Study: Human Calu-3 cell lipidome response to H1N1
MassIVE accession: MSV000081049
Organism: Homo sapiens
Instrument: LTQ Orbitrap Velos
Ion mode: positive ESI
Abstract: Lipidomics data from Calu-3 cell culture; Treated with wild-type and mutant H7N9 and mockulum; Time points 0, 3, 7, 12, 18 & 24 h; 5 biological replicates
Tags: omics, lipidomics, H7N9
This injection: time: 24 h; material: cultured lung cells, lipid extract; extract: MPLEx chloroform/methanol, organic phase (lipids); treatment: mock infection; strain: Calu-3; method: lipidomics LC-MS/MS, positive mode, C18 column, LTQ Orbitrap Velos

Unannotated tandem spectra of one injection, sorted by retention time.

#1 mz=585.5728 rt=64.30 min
strong (>30%): 567.6018 372.2787
medium (5-30%): 576.7074 293.2535 550.4586 568.2805 233.0868 523.3549 304.8288 188.9739 557.4139 393.3430 515.5902

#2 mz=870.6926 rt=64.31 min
strong (>30%): 184.0126
medium (5-30%): 870.6932 788.5732
weak (<5%): 685.6621 852.9597

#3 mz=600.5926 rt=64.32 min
strong (>30%): 319.3231 321.2728 320.3089 527.5849 149.1763 249.2325
medium (5-30%): 545.6453 143.1573 337.3949 264.2679 187.1991 163.1380 582.7380 242.2409 525.5387 273.2058 135.1133 513.3407 386.2305 204.1214 301.3712 481.3918

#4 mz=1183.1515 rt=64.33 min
strong (>30%): 1165.1191 839.7979 907.3367 802.8214 1133.6971 825.6676 559.5447 622.5815 827.9313 1092.9906
medium (5-30%): 1166.3566 909.6594 578.6222 1135.6703 581.3976 463.9882 506.0775 1123.0334 478.3927 411.4495 627.0837 683.6503

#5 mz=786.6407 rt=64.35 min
strong (>30%): 392.3249 184.0204
medium (5-30%): 395.3379 768.6919 364.3289 474.3861 420.3650 423.4185

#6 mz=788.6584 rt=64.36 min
strong (>30%): 184.0684
medium (5-30%): 461.0353 771.0417 462.3052 463.2353 532.2582 482.4691 690.4750 757.8215 279.0351 694.6526
weak (<5%): 476.3354 550.4725 542.5514

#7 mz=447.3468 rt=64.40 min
strong (>30%): 289.1015 141.1036
medium (5-30%): 307.2575 431.0178 429.4218
weak (<5%): 213.2260

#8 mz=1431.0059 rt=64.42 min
strong (>30%): 1431.0031 1413.3472 1092.2858 711.4546 1368.4797
medium (5-30%): 1173.9550 1318.4994 1397.8905 813.1260 848.6132 464.2814 795.6757 1373.2856 1366.1884 1214.1989 1387.9843 609.5490 654.8317 783.5903 1063.3942 633.5015 1094.8032

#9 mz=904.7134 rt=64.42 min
strong (>30%): 183.9526
medium (5-30%): 710.5630 845.7092 592.4604 886.7517 709.4503 622.2609 721.5538 887.8021 720.6195 711.3943 522.6191 575.6293 822.7230 492.2827 874.2050 184.9802
weak (<5%): 518.4882 595.8299 617.6549 520.5236 844.6976

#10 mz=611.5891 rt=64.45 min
strong (>30%): 593.5773 355.2834 579.2856
medium (5-30%): 310.1716 385.2658 339.3230 368.2343 356.1793 284.1737 555.6415 371.1308 591.9392 513.4887 291.1521 592.5672 527.5333 313.2740 594.7358 305.3070 369.2272 501.4484 173.0504

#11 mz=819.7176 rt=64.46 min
strong (>30%): 184.0126
medium (5-30%): 185.1153 634.5441 801.7216 721.6228 709.3533 186.1077 760.7178 678.7552 710.4994
weak (<5%): 802.7023 759.6216

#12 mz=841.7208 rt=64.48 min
strong (>30%): 782.6654 717.6855 184.0287 531.9849 559.5173 832.1654 494.1854
medium (5-30%): 378.3969 503.2167 781.6403 783.6094 587.7007 615.4933 517.3409 533.0558 492.4484 573.1835 695.7405 563.0981 303.2382 561.5179 632.6945

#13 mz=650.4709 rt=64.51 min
strong (>30%): 443.2858 444.3045 594.4239 442.3300
medium (5-30%): 593.3747 441.3801 387.2631 349.2390 386.3417 632.7855
weak (<5%): 388.2892 348.2510 538.4601

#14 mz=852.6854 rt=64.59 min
strong (>30%): 184.0125 793.6309
medium (5-30%): 711.7156
weak (<5%): 792.7611

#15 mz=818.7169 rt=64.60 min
strong (>30%): 183.9616
medium (5-30%): 800.7063 185.0294 677.7457 633.6528
weak (<5%): 759.6058

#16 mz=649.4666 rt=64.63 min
strong (>30%): 443.2930 442.3396 593.4103
medium (5-30%): 444.3675 441.3022 594.5702 592.4733 386.3157 348.4279 347.1761
weak (<5%): 537.4955 538.3511 631.7839 405.3628 481.4328

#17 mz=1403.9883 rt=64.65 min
strong (>30%): 756.4849 755.5424 753.7908 757.4066 1386.4126
medium (5-30%): 1360.0688 1306.2032 1350.7362 575.7467 1346.0808 1003.8816 1283.2397 1122.1755 717.3824 900.9880 754.5444 820.4852 653.7809 852.8650 691.5701 1344.3143

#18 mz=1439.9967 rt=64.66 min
strong (>30%): 865.4465
medium (5-30%): 847.4923 891.4847 839.3856 837.4425 575.4249 998.4375 875.7141 1404.2332 866.6338 893.4604 919.5227 1126.9094 1407.9972
weak (<5%): 593.2957 863.7144 1400.9395 603.5245 1406.2679 574.3713 821.5056 1379.8679

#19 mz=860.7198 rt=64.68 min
strong (>30%): 817.6086 804.2161 815.0896 184.0214
medium (5-30%): 841.8726 667.3837 737.5894 549.8364 801.6373 492.4099 574.3160 576.9452 773.3782 578.7076 710.2516 736.2655 647.8364 758.7075 843.6016 648.6066 546.7262 673.4708

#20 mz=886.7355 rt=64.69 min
strong (>30%): 868.5997 184.1095 703.7262 773.5768 843.7378 826.5770 493.4052 858.3290 514.9419 869.5754 579.7587 738.3121 506.6183 336.2293 856.1147
medium (5-30%): 827.5729 850.0262 872.9917 799.7637 747.4858 548.4444 574.4789

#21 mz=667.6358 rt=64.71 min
strong (>30%): 311.2943 312.2978
medium (5-30%): 327.1754 299.1799

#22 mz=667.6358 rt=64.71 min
strong (>30%): 311.2857 312.3282
medium (5-30%): 649.6348 327.1740 650.5948 623.6125
weak (<5%): 632.7469 340.4019 345.2423

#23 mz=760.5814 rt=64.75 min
strong (>30%): 183.9914 743.6206 392.2753
medium (5-30%): 448.3532 599.5109 364.2083 742.6486 465.3619 461.3559 619.6456 369.2430 397.3116 463.3813
weak (<5%): 489.4528 725.6080

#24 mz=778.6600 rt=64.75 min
strong (>30%): 184.0056
medium (5-30%): 184.9917 654.7457 186.1392 392.3727
weak (<5%): 593.6858 760.7104

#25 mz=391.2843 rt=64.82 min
strong (>30%): 374.1913 139.1730 364.2666 263.1718 373.1180 195.1918 320.2331 350.2960 285.2267
medium (5-30%): 357.1970 228.1548 355.2401 135.0537 331.0115

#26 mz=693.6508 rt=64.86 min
strong (>30%): 183.9976 675.5911 184.9734
medium (5-30%): 676.4432 670.7459 349.1985 348.1978 405.2509 461.0734 604.2048 657.3644 403.2641
weak (<5%): 309.2826 633.6276 552.6282 437.3792 237.0836 631.4529 647.7145 287.2754 581.2885 280.1715

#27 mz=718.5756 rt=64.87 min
strong (>30%): 184.0197 699.6808 593.4393 700.6213 661.8127 331.3089 619.7096 710.2231
medium (5-30%): 697.7682 614.5137 433.4604 574.6637 379.4374 485.2806 579.3691 153.1295 577.6714 681.7771 527.6867 335.2133 673.7740 643.7513

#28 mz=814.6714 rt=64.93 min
strong (>30%): 184.1225 796.8748
medium (5-30%): 626.5359 798.0145 343.3304 791.7833 755.7063 344.4039 768.7507 723.1056 531.3013 766.6376 484.1375 650.7335 785.3031 696.0237 370.4410 371.3379 503.1034
weak (<5%): 515.3589 717.7755 625.8091

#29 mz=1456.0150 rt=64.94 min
strong (>30%): 850.6921 1139.8842 1173.8730 881.5710 1437.2416 853.5520 626.0546 877.5255 605.4033 876.7379 885.6959 1274.9814 880.2878 1228.3922 862.4974 1214.5693 829.8937
medium (5-30%): 1419.5164 861.5803 1399.9469 599.4833 816.3062

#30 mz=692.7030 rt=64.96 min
strong (>30%): 184.0275
medium (5-30%): 674.6064 675.5920 403.2573 634.7539 577.5172 404.3189 460.3511
weak (<5%): 347.2159 657.7108

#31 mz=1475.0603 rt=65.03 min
strong (>30%): 875.5585 601.5519
medium (5-30%): 873.5945 876.5787 874.5063 877.6294 602.5457
weak (<5%): 599.5614 849.5533 872.4788

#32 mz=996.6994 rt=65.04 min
strong (>30%): 996.7051
medium (5-30%): 986.9429 981.4935 951.8934 493.3658 978.8552 876.0945 979.5691 317.1927 762.3944 711.6459
weak (<5%): 934.1169 983.5017 960.2050 773.6815 925.9731 937.0483

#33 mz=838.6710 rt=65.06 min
strong (>30%): 779.6903
medium (5-30%): 814.1262 801.8940 809.0266 818.0553 423.3414 500.3233 802.8014 655.8641 823.4600 807.3717 440.7403 820.7428 499.3327 805.9639 184.0939 510.6053 489.1065 658.8918
weak (<5%): 416.2375 293.2514 604.4843

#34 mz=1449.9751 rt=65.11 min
strong (>30%): 875.4901 849.6124 601.5901 575.5603
medium (5-30%): 847.5215 877.5518 603.5844 573.5968 857.5734
weak (<5%): 851.6285 831.6561 848.9321 873.5116

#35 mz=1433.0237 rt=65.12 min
strong (>30%): 1418.3385 1064.8297 1372.3427 1414.0120 678.4332 913.4033 579.1788 1076.0261
medium (5-30%): 1426.2463 980.9725 1318.1255 483.4713 1354.0931 415.1947

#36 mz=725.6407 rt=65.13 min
strong (>30%): 707.5886 666.6777 439.4679 682.7972
medium (5-30%): 367.3544 716.2959 665.6315 627.5804 523.2213 539.6307 441.4448 340.7302 667.5588 423.3338 712.4425 189.0099 527.5378 497.5035 671.5719 479.4368 681.7173 312.2486

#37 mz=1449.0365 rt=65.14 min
strong (>30%): 873.5455 599.6827 626.5244 848.5106 1361.1023 847.4821
medium (5-30%): 1406.2992 857.6556 850.3833 874.3910 931.9178 1363.6199 576.3445 1417.5518 602.6358 1430.9259 790.1356 1338.0957 575.4449 1287.7588
weak (<5%): 354.4044 282.2121

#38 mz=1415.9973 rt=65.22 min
strong (>30%): 1398.5015 893.7507 1268.0239 1397.5963 1411.5668 580.6393 590.7140 1399.3069 705.5231 975.8424 1055.0781 879.8234 1372.5151 619.8644 769.8763
medium (5-30%): 1017.8467 841.4637 468.1875 1076.9966 364.0822 1360.1270 981.0302

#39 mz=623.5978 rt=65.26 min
strong (>30%): 605.6410 623.5888
medium (5-30%): 337.4062 313.3351 567.4498 341.3484 381.3654
weak (<5%): 285.2097 477.4062 339.3356 311.2083 551.4542

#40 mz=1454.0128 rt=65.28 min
strong (>30%): 878.7362 877.6700 879.5302
medium (5-30%): 852.4392 865.6454 854.6929 833.6869 851.7969 577.7542 848.3876 875.4799 896.1952 1409.9740 940.2047 1171.7218
weak (<5%): 1006.8455

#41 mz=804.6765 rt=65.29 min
strong (>30%): 184.0057
medium (5-30%): 184.9775 186.0475

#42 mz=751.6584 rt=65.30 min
strong (>30%): 184.0731 653.4933 185.0768
medium (5-30%): 186.0775 327.1757
weak (<5%): 187.0812

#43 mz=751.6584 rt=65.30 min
strong (>30%): 751.6576
medium (5-30%): 653.5245 733.7844 184.0494 691.4840 185.0992 708.6945
weak (<5%): 719.5164 718.5328 495.5796 732.6862 285.2510 605.6990 485.4159 628.0522 481.3752 744.2245 442.2497 299.1372 471.6760 613.4243 353.3600

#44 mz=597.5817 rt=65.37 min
strong (>30%): 339.2595 580.4913 499.5224 523.4601 300.1736 579.6161 584.1930 353.3171 562.5776
medium (5-30%): 231.2358 563.3664 267.2799 311.2815 521.6392 315.3664 326.2729 196.9356 225.2412 415.3727 312.2589 215.2406 269.9729

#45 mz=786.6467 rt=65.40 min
strong (>30%): 184.0630
medium (5-30%): 688.6255 419.4763 395.3217 179.0845
weak (<5%): 459.5406 750.7278 645.7086 364.3308 526.4485 346.2021 448.4540 768.9301 547.4604

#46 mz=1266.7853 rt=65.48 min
strong (>30%): 1211.7281 1178.0499 1164.4340 1171.5913 708.6819 833.6942 1062.9595 1233.2169 899.6891 942.7480 850.4790 1106.9104
medium (5-30%): 1127.0884 629.3415 1187.5901 1249.0504 855.6379 1013.6426 841.3854 1224.8975 691.3427 882.5830

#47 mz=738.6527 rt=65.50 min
strong (>30%): 577.5180 438.3647 439.3769 466.4246 467.4287 721.6066 576.5415 437.3540
medium (5-30%): 465.3971 575.4718 538.6633 549.5140 537.5674
weak (<5%): 548.6024 720.7034 440.4042

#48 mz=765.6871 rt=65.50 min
strong (>30%): 667.4705 146.9818
medium (5-30%): 184.0728 327.1745 619.6022 185.0764 641.5915 186.0786 345.1851
weak (<5%): 709.4398 353.1252 91.8776 96.8597 124.1419 332.1145 160.8791 408.8070 123.8941 178.0318 101.1198

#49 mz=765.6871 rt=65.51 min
strong (>30%): 641.6297 619.6133
medium (5-30%): 667.5873 620.6776 642.6445 707.5057 481.3859
weak (<5%): 750.0135 479.4850 754.0352 580.6973 309.3557

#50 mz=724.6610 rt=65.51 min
strong (>30%): 364.2355
medium (5-30%): 361.1776 707.5365 706.6333 681.5931 666.4678 472.0630 311.2933 601.6613 667.5035
weak (<5%): 600.4915 510.7448 679.0818 682.5579 626.4733 466.0707 617.8705 619.7792

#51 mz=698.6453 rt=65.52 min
strong (>30%): 680.7275
medium (5-30%): 439.3826 481.5376 467.5129 681.6513 662.8160 453.2298 311.3053 412.4854 298.2673 441.3504 364.2855 221.2166 663.6216 640.8085 639.5578
weak (<5%): 551.6112 442.4664 369.2859 561.5248 642.3432 667.0349

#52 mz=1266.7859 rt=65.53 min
strong (>30%): 1210.8275 1249.1216
medium (5-30%): 1248.4716 1082.8574 1130.7795 1037.9501 1237.3322 1126.9963 1063.9917 747.5396 542.4216 1068.2751 879.2206 1038.5703 633.2380 1154.7517 547.3803 1093.6610 1217.9181 727.7531 1219.9277 1234.7902

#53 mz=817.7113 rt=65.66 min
strong (>30%): 183.9411
medium (5-30%): 693.7155 799.8544 185.0126 671.7094
weak (<5%): 186.0431 694.6593 801.7075 673.5588 812.1617

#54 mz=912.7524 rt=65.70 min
strong (>30%): 574.3997 488.3640 893.8701 894.9427 867.8593 649.0216 907.2844 564.5890 572.4537 629.0972 823.9135 507.2235 343.0449 828.9480 696.1857 575.4943 544.4374
medium (5-30%): 839.7751 852.8477 504.4207 605.5933 895.7145

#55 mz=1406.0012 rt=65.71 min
strong (>30%): 1387.2762 1346.0096 562.3306 434.4707 1382.5131
medium (5-30%): 894.5433 435.3531 905.8855 608.0011 1365.4569 1022.9523 613.9528 676.5815 996.2349 312.2974

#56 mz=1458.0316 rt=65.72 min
strong (>30%): 1440.5194 879.5454 853.7542 1439.4875 608.2946 1420.8252 1059.9098 606.6190 1147.9125 640.4722
medium (5-30%): 885.4229 855.4928 1341.0779 1235.8997 986.9646 577.6549 854.7017 609.5067 1097.7262 852.5848 1358.4088 848.7084

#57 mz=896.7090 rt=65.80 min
strong (>30%): 183.9896 853.5203 528.3188
medium (5-30%): 613.7054 878.4352 635.2729 837.7953 601.6865 880.2252 816.8633 854.6085 615.5663 862.4277 278.8812 646.6295 634.5471 244.1263 643.1324 868.6060 599.6950 681.5477 492.6836

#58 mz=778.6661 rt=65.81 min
strong (>30%): 183.9884
medium (5-30%): 184.9994 186.0223 654.6727 392.3622 760.6384
weak (<5%): 593.6321

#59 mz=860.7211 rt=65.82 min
strong (>30%): 736.7946 184.0474 842.9530 256.9599 608.5104 843.6914 802.6521 498.4688 839.1451 789.8564 817.9240
medium (5-30%): 674.7960 578.5613 215.1379 617.6365 265.0179 577.3777 571.5557 801.7665 590.5731 449.2386 728.9482

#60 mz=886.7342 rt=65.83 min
strong (>30%): 184.0150 827.6472 868.9426 840.7413 836.8042 620.6107 859.9917 784.8823 865.2048 606.8672 792.4554 870.0157 764.0585 612.6699
medium (5-30%): 616.2728 392.1913 582.4479 843.6401 391.4658 658.4021 464.7095 877.6951

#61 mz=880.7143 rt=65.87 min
strong (>30%): 183.9711
medium (5-30%): 739.7546 821.8442 837.6376
weak (<5%): 839.1113 598.6312 599.4224 185.0825 285.3303

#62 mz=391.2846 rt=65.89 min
strong (>30%): 294.3658
medium (5-30%): 132.1306 346.2904 148.1777 339.2348 237.1242 332.0290
weak (<5%): 235.9747 351.2384 299.1864 193.0835

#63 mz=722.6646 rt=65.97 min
strong (>30%): 184.0731
medium (5-30%): 185.0766 339.2894 423.3838 186.0773 687.6252 313.2733
weak (<5%): 449.3974 95.0860
